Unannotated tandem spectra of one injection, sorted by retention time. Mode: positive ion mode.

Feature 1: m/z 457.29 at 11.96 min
strong (>30%): 139.041
medium (5-30%): 67.056 81.072 83.062 85.030 95.087 119.087 121.103 151.042 187.077 233.084 259.244 397.279
weak (<5%): 91.056 93.072 105.072 107.088 109.103 123.119 215.073 429.005 455.524

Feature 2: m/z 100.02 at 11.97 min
strong (>30%): 55.056 59.051 59.062 83.087
medium (5-30%): 58.030 58.067 60.046 69.035 71.051 79.056 81.072 83.051 93.059
weak (<5%): 53.040 56.966 76.100

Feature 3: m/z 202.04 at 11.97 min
strong (>30%): 108.046 109.103 157.052 175.035
medium (5-30%): 54.053 67.056 68.999 69.071 81.072 87.009 88.078 95.087 113.871 115.041 129.020 133.051

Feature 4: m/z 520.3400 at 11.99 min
strong (>30%): 86.098 104.109 125.002 184.075
medium (5-30%): 60.082 73.049 77.936 113.879 281.054 303.841 343.832 455.490
weak (<5%): 55.077 72.880 121.873 190.986

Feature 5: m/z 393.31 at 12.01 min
strong (>30%): 57.072 376.262
medium (5-30%): 125.073 126.057 209.131 275.179 292.206 302.191 377.268
weak (<5%): 72.879 208.148 218.132 293.189

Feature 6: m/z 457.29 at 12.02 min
strong (>30%): 139.041
medium (5-30%): 81.072 83.062 93.072 95.088 105.072 107.087 119.087 151.041 187.078 233.084 259.244 457.296
weak (<5%): 67.056 69.072 89.975 123.118 135.119 137.026 149.135 179.037 207.105

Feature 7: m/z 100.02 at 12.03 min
strong (>30%): 55.056 59.051 59.062 81.072 83.087
medium (5-30%): 55.019 58.030 58.067 69.035 71.051 73.067 79.056 83.051 89.975 93.059
weak (<5%): 51.961 53.040 56.966 61.976 72.083 78.053

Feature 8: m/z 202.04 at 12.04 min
strong (>30%): 81.072 108.046 175.035
medium (5-30%): 55.056 67.056 69.071 72.880 80.051 91.056 95.087 107.087 109.103 115.041 119.088 129.020 133.051 133.103 137.178 145.838 147.118 157.051 184.209

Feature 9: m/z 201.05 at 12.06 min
strong (>30%): 57.071 88.078 108.046
medium (5-30%): 67.056 69.071 71.051 74.062 74.098 80.051 81.071 89.976 95.087 102.093 109.103 113.881 175.035 184.207

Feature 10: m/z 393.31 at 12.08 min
strong (>30%): 376.262
medium (5-30%): 57.071 377.266
weak (<5%): 293.189 302.190

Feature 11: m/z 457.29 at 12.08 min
strong (>30%): 139.041
medium (5-30%): 81.072 83.062 85.030 95.087 109.103 187.078 259.244
weak (<5%): 67.056 105.071 107.088 119.087 151.041

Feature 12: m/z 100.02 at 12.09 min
strong (>30%): 55.056 59.051 59.062 83.087
medium (5-30%): 53.040 58.030 58.067 60.046 69.035 81.072 83.051 93.059
weak (<5%): 56.966 72.880

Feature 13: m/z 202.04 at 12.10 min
strong (>30%): 67.056 81.072 108.046 157.052 175.035
medium (5-30%): 55.056 69.072 72.046 72.881 89.977 91.056 95.087 105.072 109.103 115.041 118.119 119.087 129.020 133.052 133.104 184.209

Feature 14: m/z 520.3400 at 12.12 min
strong (>30%): 86.098 184.076
medium (5-30%): 60.082 67.056 73.048 75.028 89.975 104.109 125.002 137.061 149.047 160.080 269.774 295.070 324.377
weak (<5%): 57.071 69.918 98.986 129.948

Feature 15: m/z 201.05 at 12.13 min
strong (>30%): 67.056 69.071 88.077 95.088 108.046
medium (5-30%): 55.056 57.071 72.879 81.071 102.093 113.874 175.035 194.194

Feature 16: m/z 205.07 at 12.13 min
strong (>30%): 149.025
medium (5-30%): 53.986 57.071 71.036 72.882 113.877 121.030 172.166 175.176

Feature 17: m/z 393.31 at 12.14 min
strong (>30%): 57.071 376.262
medium (5-30%): 72.883 89.978 113.875 257.032 302.188 377.265
weak (<5%): 50.066 80.969

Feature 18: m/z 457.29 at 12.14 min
strong (>30%): 139.041
medium (5-30%): 81.072 85.030 93.072 95.087 109.103 121.103 123.118 259.245
weak (<5%): 67.056 69.071 91.056 107.087 119.088 133.103 397.277

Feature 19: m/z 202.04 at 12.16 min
strong (>30%): 69.071 108.046 115.041 157.052 175.034
medium (5-30%): 55.056 67.056 80.051 81.072 83.087 89.975 95.087 97.103 105.020 105.072 113.878 119.087 129.020 131.063 133.051 133.103 152.059

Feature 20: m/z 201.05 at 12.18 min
strong (>30%): 57.072 88.077 108.046
medium (5-30%): 89.972 102.093 153.895

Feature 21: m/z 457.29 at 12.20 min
strong (>30%): 139.041
medium (5-30%): 81.072 95.088 107.088 259.244 397.278
weak (<5%): 67.056 85.030 105.072 109.103 119.088 121.103 189.167 337.281 455.504

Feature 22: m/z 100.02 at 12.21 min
strong (>30%): 55.056 59.051 59.062 83.087
medium (5-30%): 52.083 58.067 60.046 69.035 73.932 79.056 81.071 83.051 89.905

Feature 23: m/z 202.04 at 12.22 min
strong (>30%): 108.046 157.051 175.034
medium (5-30%): 55.056 57.071 67.056 68.998 69.071 79.056 80.942 81.071 83.087 87.009 95.088 113.874 115.041 119.087 129.020 184.208 188.170

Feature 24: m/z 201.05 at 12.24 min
strong (>30%): 56.023 57.071 79.875 81.001 88.077 89.975 108.046 143.844

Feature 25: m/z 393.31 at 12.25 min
strong (>30%): 376.263
medium (5-30%): 57.071 149.025 209.132 292.209 302.187 377.265
weak (<5%): 72.882 80.895 290.908 293.190 320.685 335.377

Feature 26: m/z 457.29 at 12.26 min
strong (>30%): 139.041
medium (5-30%): 67.056 81.072 85.030 93.072 95.087 259.244
weak (<5%): 91.056 107.088 119.087 133.103 135.119 397.278

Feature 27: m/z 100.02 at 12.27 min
strong (>30%): 55.056 59.051 59.062 83.087
medium (5-30%): 52.981 60.046 63.058 69.035 72.881 81.072 89.975

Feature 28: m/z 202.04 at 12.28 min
strong (>30%): 108.046 175.035
medium (5-30%): 55.056 67.056 68.999 69.071 80.051 80.990 81.071 83.087 88.077 95.087 97.103 115.041 119.087 129.020 133.052 144.187 157.052 162.047 184.209 193.949

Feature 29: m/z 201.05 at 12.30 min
strong (>30%): 67.056 69.072 88.077 102.093 108.046 109.103 113.876 175.035
medium (5-30%): 51.047 57.071 72.882 127.964 177.962 183.013

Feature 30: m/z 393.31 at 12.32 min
strong (>30%): 376.263
medium (5-30%): 57.071 69.071 149.026 209.132 377.267
weak (<5%): 72.878 75.028 81.072 89.973 113.094 128.829 150.029 170.833 172.001 267.833 302.189 373.348 393.316

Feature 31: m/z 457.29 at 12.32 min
strong (>30%): 139.041
medium (5-30%): 81.071 85.030 95.087 105.072 107.087 109.103 119.087 135.119 259.245 397.278
weak (<5%): 67.056 69.071 93.072 149.135 163.149 207.104

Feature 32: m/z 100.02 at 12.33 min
strong (>30%): 55.056 59.051 59.062 83.087
medium (5-30%): 53.040 58.030 58.066 60.046 69.035 71.051 79.056 81.071 83.051
weak (<5%): 58.955 64.907 72.880 89.002 93.059

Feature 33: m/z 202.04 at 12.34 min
strong (>30%): 108.046 133.051 157.052 175.035 184.209
medium (5-30%): 55.056 57.072 67.056 68.998 69.072 72.927 81.072 83.087 87.010 91.056 95.087 114.950 115.041 116.965 119.087 129.020

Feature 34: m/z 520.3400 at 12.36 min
strong (>30%): 86.098 104.109 184.076
medium (5-30%): 60.082 125.002
weak (<5%): 71.075 98.986

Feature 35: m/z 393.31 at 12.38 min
strong (>30%): 376.262
medium (5-30%): 57.071 113.876 149.026 302.189 377.266
weak (<5%): 72.882 79.056 120.047 334.396

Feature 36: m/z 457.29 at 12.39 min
strong (>30%): 139.041
medium (5-30%): 81.071 95.087 107.088 259.244
weak (<5%): 85.030 93.072 105.071 109.103 113.875 119.087 121.103 133.102 135.119 147.119 341.658 400.100

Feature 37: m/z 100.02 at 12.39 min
strong (>30%): 55.056 59.062 83.087
medium (5-30%): 56.967 59.051 73.066 81.071

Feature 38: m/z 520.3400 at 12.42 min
strong (>30%): 86.098 104.109 184.075
medium (5-30%): 60.082 71.075 125.002
weak (<5%): 98.986 520.345

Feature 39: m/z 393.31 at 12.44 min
strong (>30%): 57.071 376.263
medium (5-30%): 72.881 75.028 81.071 109.103 149.026 209.131 275.181 302.190
weak (<5%): 56.068 69.071 80.987 89.975 95.087 95.108 153.127 199.918

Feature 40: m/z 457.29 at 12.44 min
strong (>30%): 139.041
medium (5-30%): 67.056 81.072 85.030 95.087 107.087 259.244 397.276
weak (<5%): 69.072 91.056 93.072 105.072 109.103 119.088 135.119 207.104

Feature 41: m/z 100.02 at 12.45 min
strong (>30%): 55.056 59.051 59.062 83.087
medium (5-30%): 58.030 58.067 60.046 69.035 81.072 83.051 93.059
weak (<5%): 56.051 71.051 73.067 74.100 79.056 81.036

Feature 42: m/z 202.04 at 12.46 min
strong (>30%): 69.072 108.046 115.041 133.052 175.035 184.209
medium (5-30%): 55.056 57.071 67.056

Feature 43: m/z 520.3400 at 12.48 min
strong (>30%): 86.098 104.109 125.002 184.076
medium (5-30%): 60.082 71.074
weak (<5%): 67.056

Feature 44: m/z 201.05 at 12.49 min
strong (>30%): 67.056 88.077 102.093 108.046
medium (5-30%): 55.056 57.071 69.071 74.062 80.051 80.946 81.071

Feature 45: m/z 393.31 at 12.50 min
strong (>30%): 57.071 376.262
medium (5-30%): 69.072 72.881 149.025 150.029 173.134 209.133 302.191 375.105 377.265 382.113 393.315
weak (<5%): 51.021 75.028 95.086 172.946

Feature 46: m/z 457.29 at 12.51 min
strong (>30%): 139.041
medium (5-30%): 81.072 85.030 95.087 107.087 121.103 259.245
weak (<5%): 67.056 79.056 93.072 109.103 135.119 140.044 207.104

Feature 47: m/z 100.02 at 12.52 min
strong (>30%): 55.056 59.062 83.087
medium (5-30%): 58.030 58.067 59.051 60.046 69.035 71.051 81.071 83.051
weak (<5%): 53.040 73.067

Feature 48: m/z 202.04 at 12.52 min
strong (>30%): 69.071 108.046 115.041 133.051 175.034 184.209
medium (5-30%): 55.056 67.056 68.999 97.102 105.020 115.082 148.155 157.052 193.092

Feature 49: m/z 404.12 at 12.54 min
strong (>30%): 149.047 150.047 151.026 329.082 360.242 361.244 372.101
medium (5-30%): 134.062 151.044 152.026 156.047 167.058 168.058 169.038 172.042 183.058 201.045 328.073 344.105 362.242 373.105
weak (<5%): 153.023

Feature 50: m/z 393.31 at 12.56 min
strong (>30%): 57.071 376.263
medium (5-30%): 67.056 69.071 75.027 149.025 150.029 198.133 208.147 268.182 341.661 377.265
weak (<5%): 53.928 64.078 73.006 81.071 95.087 105.072 133.923 210.025 221.972 331.253

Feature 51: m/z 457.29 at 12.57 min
strong (>30%): 139.041
medium (5-30%): 81.072 93.072 95.087 109.103 120.046 200.095 259.244
weak (<5%): 55.056 67.056 85.030 107.088 119.088 121.103 135.119 140.044 147.119 397.279 455.505

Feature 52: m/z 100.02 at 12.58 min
strong (>30%): 55.056 59.062 83.087
medium (5-30%): 59.051 67.021 72.881

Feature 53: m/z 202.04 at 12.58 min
strong (>30%): 69.071 108.046 175.035 184.209
medium (5-30%): 55.056 57.071 67.056 68.999 69.003 80.964 81.046 81.071 83.087 86.097 95.087 97.103 115.041 133.052 138.115 157.051

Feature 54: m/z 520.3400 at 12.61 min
strong (>30%): 86.098 184.076
medium (5-30%): 60.082 75.028 104.109 125.002
weak (<5%): 81.071 98.986 149.047 160.081 315.267

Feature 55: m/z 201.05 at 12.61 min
strong (>30%): 57.071 72.878 74.885 79.978 95.087 108.047 113.874 174.827 177.900

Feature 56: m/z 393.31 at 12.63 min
strong (>30%): 57.071 376.263
medium (5-30%): 55.056 67.056 69.072 72.882 75.028 89.974 95.087 115.931 116.844 120.048 149.025 150.029 298.249 302.189 347.136 377.264

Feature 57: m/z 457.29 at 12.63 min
strong (>30%): 139.041
medium (5-30%): 67.056 81.071 83.051 93.072 95.087 107.087 109.103 119.087 120.047 135.118 182.084 200.094 259.245
weak (<5%): 55.056 85.030 95.051 105.072 121.103 149.135 156.104 207.104

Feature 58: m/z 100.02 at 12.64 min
strong (>30%): 55.056 59.051 59.062 83.087
medium (5-30%): 53.040 58.067 60.046 69.035 79.056 81.071 83.051 83.943 93.059

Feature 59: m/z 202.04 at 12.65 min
strong (>30%): 55.056 108.046 175.034 184.209
medium (5-30%): 67.056 68.999 69.071 80.950 80.956 83.087 87.009 89.976 95.086 97.102 105.071 115.041 133.052 157.052

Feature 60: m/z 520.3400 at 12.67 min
strong (>30%): 86.098 184.076
medium (5-30%): 60.082 73.048 104.109 125.002
weak (<5%): 72.881 113.876 149.048

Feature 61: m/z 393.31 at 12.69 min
strong (>30%): 376.263
medium (5-30%): 54.070 57.071 67.056 69.071 72.880 75.028 89.976 109.103 109.896 149.026 150.029 180.865 209.133 209.826

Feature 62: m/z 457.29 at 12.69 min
strong (>30%): 139.041 200.094
medium (5-30%): 55.056 67.056 79.056 81.072 83.051 85.030 95.087 105.072 107.087 109.103 119.087 182.083 259.245
weak (<5%): 86.098 91.056 93.072 120.046 121.103 133.103 156.104

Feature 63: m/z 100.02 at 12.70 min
strong (>30%): 55.056 59.051 59.062 83.087
medium (5-30%): 57.020 58.067 69.035 72.878 80.932 81.072 83.051

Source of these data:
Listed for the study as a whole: Bacteria, Fungi
Acquired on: Q Exactive Plus
Sample: setting: high humidity chamber (94% relative humidity); material: building material coupon swab
Data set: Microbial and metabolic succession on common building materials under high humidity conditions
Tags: metabolomics, built environment
Repository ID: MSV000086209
